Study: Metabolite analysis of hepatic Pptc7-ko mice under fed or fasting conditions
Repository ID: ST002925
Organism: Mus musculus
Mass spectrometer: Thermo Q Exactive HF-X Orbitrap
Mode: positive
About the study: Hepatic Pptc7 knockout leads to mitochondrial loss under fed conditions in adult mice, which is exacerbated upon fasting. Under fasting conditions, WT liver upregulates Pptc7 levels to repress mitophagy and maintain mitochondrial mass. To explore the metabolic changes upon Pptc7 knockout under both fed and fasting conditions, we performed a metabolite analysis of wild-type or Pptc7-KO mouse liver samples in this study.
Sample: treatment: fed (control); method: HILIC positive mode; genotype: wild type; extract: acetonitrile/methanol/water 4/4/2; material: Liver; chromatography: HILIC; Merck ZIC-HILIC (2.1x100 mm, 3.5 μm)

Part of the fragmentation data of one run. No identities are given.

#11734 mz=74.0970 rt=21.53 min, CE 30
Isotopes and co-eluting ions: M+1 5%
74.0970	100
70.0657	1
57.0454	6
57.0341	11
56.0501	23

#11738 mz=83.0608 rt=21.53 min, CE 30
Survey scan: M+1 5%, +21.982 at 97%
83.0609	100
56.0501	5
55.0549	1

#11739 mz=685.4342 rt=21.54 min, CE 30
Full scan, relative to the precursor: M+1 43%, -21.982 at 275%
685.4348	100

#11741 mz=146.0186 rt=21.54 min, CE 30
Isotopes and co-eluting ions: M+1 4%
126.9511	51
121.9661	83
115.9652	60
114.1191	47
110.0602	62
81.9052	47
81.0337	67
57.0342	100

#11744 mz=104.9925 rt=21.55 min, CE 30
86.3378	100
80.3994	78
76.8121	84
75.3208	84
74.0040	80
73.4652	95
66.2480	93

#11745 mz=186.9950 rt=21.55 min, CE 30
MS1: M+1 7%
104.9927	100

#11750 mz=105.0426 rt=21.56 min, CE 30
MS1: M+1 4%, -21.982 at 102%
101.5543	85
100.2697	100
91.6563	79
91.4132	87
81.6954	94
78.2832	79
73.8961	93
61.1355	89
54.5189	88

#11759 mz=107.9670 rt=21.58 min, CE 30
81.0451	100
80.0499	55

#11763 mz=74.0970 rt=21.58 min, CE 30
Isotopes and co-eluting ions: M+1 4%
74.0970	100
70.0657	2
57.0454	7
57.0342	11
56.0501	25

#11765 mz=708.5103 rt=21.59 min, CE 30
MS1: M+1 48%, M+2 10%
607.3896	11
551.3279	47
495.2654	100
439.2028	16

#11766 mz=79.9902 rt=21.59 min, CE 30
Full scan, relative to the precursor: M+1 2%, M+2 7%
53.0392	100
52.9386	30

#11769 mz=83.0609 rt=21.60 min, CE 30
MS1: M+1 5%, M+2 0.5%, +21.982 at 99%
83.0609	100
56.0501	5
55.0549	1

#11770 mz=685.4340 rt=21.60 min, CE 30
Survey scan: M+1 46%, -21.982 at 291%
685.4346	100
670.4128	1

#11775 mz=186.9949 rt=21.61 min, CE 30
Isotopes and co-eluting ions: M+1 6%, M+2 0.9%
104.9926	100

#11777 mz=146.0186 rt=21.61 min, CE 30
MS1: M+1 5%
128.0708	66
121.9667	55
57.0341	100
54.9120	44

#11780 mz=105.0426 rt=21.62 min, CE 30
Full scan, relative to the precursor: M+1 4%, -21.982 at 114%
70.0379	92
57.0438	81
56.9295	70
53.9776	100

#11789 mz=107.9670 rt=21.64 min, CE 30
93.0576	39
81.0452	100
80.0500	43

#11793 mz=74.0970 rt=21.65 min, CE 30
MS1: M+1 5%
74.0970	100
70.0657	2
57.0454	9
57.0342	13
56.0502	26

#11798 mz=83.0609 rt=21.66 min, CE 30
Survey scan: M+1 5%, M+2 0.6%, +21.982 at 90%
83.0609	100
56.0501	4

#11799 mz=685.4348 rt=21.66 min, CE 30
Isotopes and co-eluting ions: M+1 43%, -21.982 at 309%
685.4348	100
670.4119	1

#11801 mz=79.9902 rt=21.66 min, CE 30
53.0393	100

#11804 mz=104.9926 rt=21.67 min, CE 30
93.1330	85
85.6524	85
76.2588	84
72.8454	90
71.6417	80
60.4741	86
60.3088	87
60.0814	100
57.7356	93

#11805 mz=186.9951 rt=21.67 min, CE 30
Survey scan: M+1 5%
104.9926	100

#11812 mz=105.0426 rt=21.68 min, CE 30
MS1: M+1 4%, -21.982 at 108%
98.6922	80
96.3501	100
83.2518	82
80.5427	82
79.2254	77
72.6790	74
68.4237	80
67.5077	69
65.5417	84
61.2721	84
53.3765	85

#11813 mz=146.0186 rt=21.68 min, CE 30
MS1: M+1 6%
104.9926	88
57.0342	100

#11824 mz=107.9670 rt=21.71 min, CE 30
93.0575	46
85.8887	37
81.0451	100

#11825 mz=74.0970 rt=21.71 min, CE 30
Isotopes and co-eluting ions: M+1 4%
74.0970	100
70.0658	2
57.0454	11
57.0342	13
56.0502	32

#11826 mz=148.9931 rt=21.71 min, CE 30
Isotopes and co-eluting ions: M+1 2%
127.0341	24
121.0395	41
121.0284	100
107.9671	24

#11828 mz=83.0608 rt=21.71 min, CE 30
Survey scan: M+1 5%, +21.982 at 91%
83.0609	100
56.0501	4
55.0549	1

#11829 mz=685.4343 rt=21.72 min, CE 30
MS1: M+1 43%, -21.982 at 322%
685.4348	100
670.4107	1

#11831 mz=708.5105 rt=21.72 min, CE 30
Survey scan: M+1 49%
607.3893	11
551.3278	52
495.2653	100
439.2026	17

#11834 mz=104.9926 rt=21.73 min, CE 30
104.9926	100
61.0847	92

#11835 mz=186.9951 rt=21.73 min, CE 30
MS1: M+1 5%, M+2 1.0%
104.9926	100

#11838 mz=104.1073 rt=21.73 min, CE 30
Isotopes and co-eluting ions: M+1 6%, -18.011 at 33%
104.1074	100
60.0815	25
58.0658	7

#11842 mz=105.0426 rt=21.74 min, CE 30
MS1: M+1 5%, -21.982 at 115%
97.8892	88
95.0093	100
78.0723	95
66.9931	92

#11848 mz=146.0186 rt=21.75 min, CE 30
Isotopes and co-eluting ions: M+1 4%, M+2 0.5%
104.9930	59
101.1216	71
57.0341	100

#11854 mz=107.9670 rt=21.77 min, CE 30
107.9667	82
81.0451	100
80.0498	61
64.0033	47

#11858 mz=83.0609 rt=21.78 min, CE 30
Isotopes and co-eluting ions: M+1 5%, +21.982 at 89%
83.0609	100
56.0501	4
55.0549	1

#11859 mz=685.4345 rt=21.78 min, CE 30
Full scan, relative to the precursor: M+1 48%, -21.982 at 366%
685.4350	100
670.4117	1

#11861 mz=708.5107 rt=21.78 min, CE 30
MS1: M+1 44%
607.3897	10
551.3278	51
495.2652	100
439.2025	16
